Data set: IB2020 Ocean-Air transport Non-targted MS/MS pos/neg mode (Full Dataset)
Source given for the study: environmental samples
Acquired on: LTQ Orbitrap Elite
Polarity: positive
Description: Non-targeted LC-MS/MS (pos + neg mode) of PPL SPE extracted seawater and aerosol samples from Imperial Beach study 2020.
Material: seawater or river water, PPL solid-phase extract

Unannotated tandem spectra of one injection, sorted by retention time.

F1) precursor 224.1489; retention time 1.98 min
178.1218,100
206.1163,59
206.0794,58
160.1113,48
178.0846,21
196.0955,16
206.0435,12
188.1054,10
180.1002,9
206.1525,8
178.0482,8
120.0796,7
164.0692,6
182.0791,6
196.0595,5
152.0687,5
180.0633,5
140.0693,4

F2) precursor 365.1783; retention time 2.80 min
365.1749,100
347.1656,38
347.1220,5
269.1123,5
319.1254,3
287.0661,3

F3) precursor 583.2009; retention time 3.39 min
583.1990,100
463.2497,3
362.2299,1
188.1282,1
565.1596,1

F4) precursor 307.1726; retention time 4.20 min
185.1359,100
307.1725,75
186.1392,9

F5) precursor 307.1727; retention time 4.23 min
185.1358,100
307.1723,78
186.1392,8
198.0310,4

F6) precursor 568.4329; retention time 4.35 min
568.4305,100
550.4202,61
437.3369,15
323.2500,9
324.2539,7
436.3316,7
455.3470,6
209.1640,6
210.1670,5
322.2453,5
343.2480,3
454.3406,3
228.1580,2

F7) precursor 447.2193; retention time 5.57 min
447.2169,100
375.1974,37
376.2001,3
389.2129,2

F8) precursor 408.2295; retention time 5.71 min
408.2276,100
247.1829,4
128.0672,3
125.0732,3
132.8822,2
142.0570,2
121.9640,2
180.0015,2
268.2036,2
244.2012,2
128.0760,2
78.0676,2
219.0984,2

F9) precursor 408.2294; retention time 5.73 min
408.2278,100
407.9971,23
408.0772,11
407.0848,5

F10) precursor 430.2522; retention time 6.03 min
430.2519,100
393.2815,6
392.2786,5
290.1321,1
252.1581,1
289.1405,1
253.1605,1
349.2900,1
394.2798,1

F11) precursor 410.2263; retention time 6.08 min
410.2260,100
154.0856,1
372.2518,1
164.1064,1
310.1736,1
236.1639,1
208.1324,1
373.2553,1

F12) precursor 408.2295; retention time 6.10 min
408.2282,100
372.2488,3

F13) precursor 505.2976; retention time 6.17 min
505.3045,100
433.2390,15
434.2429,3
447.2534,1

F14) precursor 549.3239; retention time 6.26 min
549.3315,100
477.2646,23
478.2670,3
491.2800,2
424.2565,2

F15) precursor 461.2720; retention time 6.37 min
461.2739,100
389.2475,24
389.2106,6
319.1353,3
287.1454,3
345.1878,2
390.2511,2
403.2284,2
229.1042,1

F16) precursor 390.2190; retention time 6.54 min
390.2172,100
354.2415,2

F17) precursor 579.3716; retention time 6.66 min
579.3695,100
578.3577,10

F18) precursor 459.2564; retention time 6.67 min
459.2548,100
387.2341,37
388.2374,7

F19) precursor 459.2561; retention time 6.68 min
459.2546,100
387.2339,37
388.2372,7

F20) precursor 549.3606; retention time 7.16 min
549.3592,100
548.3394,11

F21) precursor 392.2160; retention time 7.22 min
392.2159,100
354.2418,2
355.2451,2
159.1165,1
164.1064,1

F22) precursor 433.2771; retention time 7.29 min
433.2748,100
432.2629,20

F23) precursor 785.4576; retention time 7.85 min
785.4595,100
725.4348,96
707.4225,35
767.4340,11
671.3867,10
575.7120,8
604.1199,7
185.0263,7
270.3010,6
119.0208,6
522.3514,6
395.4562,6
190.1874,6
689.4098,6
159.8056,5
95.0711,5
541.1851,5
88.8728,5

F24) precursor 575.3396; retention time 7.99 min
575.3372,100
503.3166,34
504.3200,8

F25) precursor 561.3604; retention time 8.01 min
561.3593,100

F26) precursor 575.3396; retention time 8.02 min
575.3369,100
503.3165,34
504.3199,9

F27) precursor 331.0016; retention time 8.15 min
98.9836,100
176.9884,17
174.9916,9
116.9942,8

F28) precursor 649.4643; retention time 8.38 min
649.4679,100
487.2852,19
577.3533,7
488.2882,5
184.0739,3
365.1046,3
347.0952,2
421.1256,2
535.3921,2
463.3690,1
576.0907,1
634.5916,1
483.3388,1
207.1385,1
490.3450,1
161.0955,1
133.1021,1
167.1065,1

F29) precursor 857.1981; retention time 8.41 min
693.3062,100
695.3218,29
531.2536,26
533.2680,9
365.1031,8
559.2006,6
347.0952,6
519.1636,5

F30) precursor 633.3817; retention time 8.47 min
633.3796,100
561.3582,31
562.3619,8

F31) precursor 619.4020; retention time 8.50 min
619.4005,100

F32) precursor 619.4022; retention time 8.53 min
619.4002,100
230.0412,2
184.0725,1

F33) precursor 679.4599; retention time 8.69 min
679.4574,100

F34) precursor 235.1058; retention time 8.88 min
235.1054,100
151.0385,52
111.0531,21
152.0417,3

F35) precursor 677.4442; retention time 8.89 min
677.4431,100
184.0730,3
343.1313,1
104.1067,1

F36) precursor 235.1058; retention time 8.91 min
235.1056,100
151.0386,48
111.0532,18
152.0419,2

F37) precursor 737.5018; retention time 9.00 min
737.4990,100

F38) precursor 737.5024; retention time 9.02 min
737.4998,100
737.6122,3

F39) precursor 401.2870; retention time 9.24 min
401.2862,100
283.2623,15

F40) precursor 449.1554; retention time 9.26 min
426.1380,100
421.1328,74
444.1488,73
403.1222,18
449.1552,15
408.1262,11
383.0980,5
431.2560,4
145.1008,4

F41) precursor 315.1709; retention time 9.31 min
315.1699,100
170.0851,65
154.1080,34
114.9609,3
186.1644,3
171.0886,3
153.1017,3

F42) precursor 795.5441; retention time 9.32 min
795.5406,100

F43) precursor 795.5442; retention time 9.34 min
795.5409,100
795.7231,4
795.6707,4

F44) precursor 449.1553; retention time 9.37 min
421.1324,100
426.1378,88
444.1486,62
403.1217,28
449.1527,13
383.0963,10
408.1253,10

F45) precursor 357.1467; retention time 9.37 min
357.1465,100
339.2334,3
339.1941,1

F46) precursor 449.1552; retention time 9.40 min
421.1327,100
426.1378,72
444.1486,48
403.1218,32
383.0961,10
449.1526,10
408.1264,9

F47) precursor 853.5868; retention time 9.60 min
853.5819,100
184.0724,3
244.2778,1
331.1087,1
565.0587,1
140.9399,1
370.3166,1
93.8704,1
283.7986,1
344.1660,1
707.9036,1
498.5276,1
110.0887,1
322.1579,1
208.1160,1

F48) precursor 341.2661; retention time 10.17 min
341.2650,100
340.3927,10
341.3935,5

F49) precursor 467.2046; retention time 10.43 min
355.0783,100
467.2030,98
311.0887,54
198.9640,42
242.9536,33
356.0815,13
312.0917,6

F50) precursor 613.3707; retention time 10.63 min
613.3678,100
171.0618,1
515.3310,1

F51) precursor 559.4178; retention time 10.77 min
559.4153,100

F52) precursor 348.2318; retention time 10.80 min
348.2308,100
348.0607,20
348.0919,8
348.1514,4
347.2352,1
347.0591,1

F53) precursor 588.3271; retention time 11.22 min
479.2755,100
149.8388,99
555.7758,93
88.1089,90
489.0855,86
119.9841,85
576.9094,85
487.1498,84
149.1692,84
320.9982,83
81.1106,81
69.9705,80
72.9693,78
57.0490,73

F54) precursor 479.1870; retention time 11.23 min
474.1798,100
274.1215,50
451.1640,37
260.1061,30
456.1692,27
261.1138,27
275.1294,21
316.1682,19
191.0358,18
479.1858,15
288.1370,14
246.0903,10
395.1158,8
315.1620,7
355.0855,7
219.0671,6
341.0710,6
438.1574,6

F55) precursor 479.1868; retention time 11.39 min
474.1797,100
451.1638,64
260.1059,58
274.1214,51
456.1686,31
246.0905,31
261.1136,28
316.1680,24
275.1292,18
479.1841,17
395.1165,15
327.0543,13
191.0356,13
288.1367,13
339.0544,12
247.0981,12
315.1606,11
301.0029,10

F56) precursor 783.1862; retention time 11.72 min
783.1824,100
555.2145,3
281.9019,2
133.8841,1
743.3072,1
625.9331,1
69.0927,1
304.1401,1
489.7737,1
166.7992,1
279.1295,1
721.4761,1

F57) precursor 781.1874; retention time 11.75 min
781.1873,100
375.3701,10
185.0291,10
726.8071,10
713.1478,9
612.9252,9
499.8844,9
237.2776,9
688.4238,8
182.1037,8
231.0457,8
156.8922,8
125.0275,8
171.8016,8
52.0541,8
338.2878,8
88.9875,7
53.0167,7

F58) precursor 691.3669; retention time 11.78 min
691.3643,100
327.0780,4
565.3444,3
453.2192,3
571.4109,2
439.1993,2
579.3531,1
230.0226,1
312.0284,1
100.8594,1
455.9560,1
326.9614,1
346.9746,1
447.1290,1
85.1008,1
139.1453,1
407.7317,1
108.1200,1

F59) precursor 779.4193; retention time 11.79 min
779.4152,100
659.4602,3
172.0149,2
91.9175,2
194.7853,2
478.4122,2
531.4672,2
548.2657,2
455.9474,2
146.1608,2
129.1290,2
74.0428,2
139.0815,2
279.2525,2
112.0403,2
103.0601,1

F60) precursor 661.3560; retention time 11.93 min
421.2656,100
574.4424,87
541.3996,32
489.3524,27
643.4517,25
128.0308,20
287.2924,12
398.7682,11
67.9609,10
467.3678,10
124.8693,10
483.4577,9
580.6315,9
149.1511,9
123.1110,9
377.1992,9
65.8808,9
140.0075,9

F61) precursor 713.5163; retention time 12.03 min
713.5240,100
479.2751,22
216.0900,6
196.8359,6
151.1335,6
282.7908,6
175.8380,5
239.1192,5
73.9862,5
113.0205,5
311.0694,5
275.8954,5
55.0129,5
75.0375,4

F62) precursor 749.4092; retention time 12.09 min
749.4050,100
385.1762,12
387.1747,11
386.1807,8
629.4509,3
104.1071,2
433.0184,1
510.2574,1
448.8770,1
110.0087,1
294.7595,1
180.8663,1
220.9297,1
54.9735,1
53.0308,1
54.8933,1

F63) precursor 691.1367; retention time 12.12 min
691.1335,100
565.3400,6
327.0760,5
453.2170,5
439.1959,3
579.3532,2
357.0625,1
588.6891,1
71.0850,1
538.4863,1
472.6883,1
320.0945,1
393.0936,1
382.3122,1
683.7164,1
163.0950,1
135.1075,1
137.0846,1

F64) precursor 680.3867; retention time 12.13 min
680.3826,100
483.2605,34
484.2632,6
413.1863,2

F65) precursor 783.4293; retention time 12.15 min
555.2178,100
783.4255,45
556.2211,20
270.9849,10
273.1788,9
329.0267,5

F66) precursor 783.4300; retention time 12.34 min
555.2186,100
783.4263,39
556.2219,25
270.9848,12
273.1790,11
329.0261,6
557.2194,5

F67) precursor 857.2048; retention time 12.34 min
857.2000,100
219.1951,7
663.1981,7
296.2240,7
745.4250,7
523.7792,7
631.4178,7
425.1338,7
50.9665,6
819.5218,6
60.9692,6
72.0178,6
50.0186,5

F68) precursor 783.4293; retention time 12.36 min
555.2180,100
783.4254,48
556.2213,25
270.9847,11
273.1788,10
329.0259,5

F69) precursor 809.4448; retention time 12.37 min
555.2177,100
809.4398,75
581.2332,66
270.9843,18
556.2214,16
329.0258,11
582.2373,10
299.1945,9
273.1778,7
288.9948,4

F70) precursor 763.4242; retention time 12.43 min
763.4200,100
535.4302,23
537.4364,22
536.4341,16
325.2325,13
326.2359,7
285.2425,3
327.2420,2
195.0027,2
643.4664,2
307.2250,2
198.9745,1
286.2463,1
249.0045,1
149.0205,1
230.9935,1
553.2488,1
252.2617,1

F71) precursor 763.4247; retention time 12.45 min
763.4199,100
537.4363,53
535.4299,49
325.2331,28
536.4339,21
326.2375,17
327.2387,7
195.0025,5
341.0481,4
307.2228,4
286.2453,4
285.2406,4
230.9938,3
188.8971,3
331.2460,2
198.9740,2
651.8697,2
645.1453,2

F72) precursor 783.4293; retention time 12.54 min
555.2181,100
783.4254,47
556.2216,22
270.9845,10
273.1786,10
329.0263,4

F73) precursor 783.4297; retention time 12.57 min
555.2185,100
783.4263,47
556.2214,21
270.9850,11
273.1792,9
329.0264,4

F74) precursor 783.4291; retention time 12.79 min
555.2178,100
783.4246,53
270.9847,10
273.1788,10
329.0253,4
556.2209,4
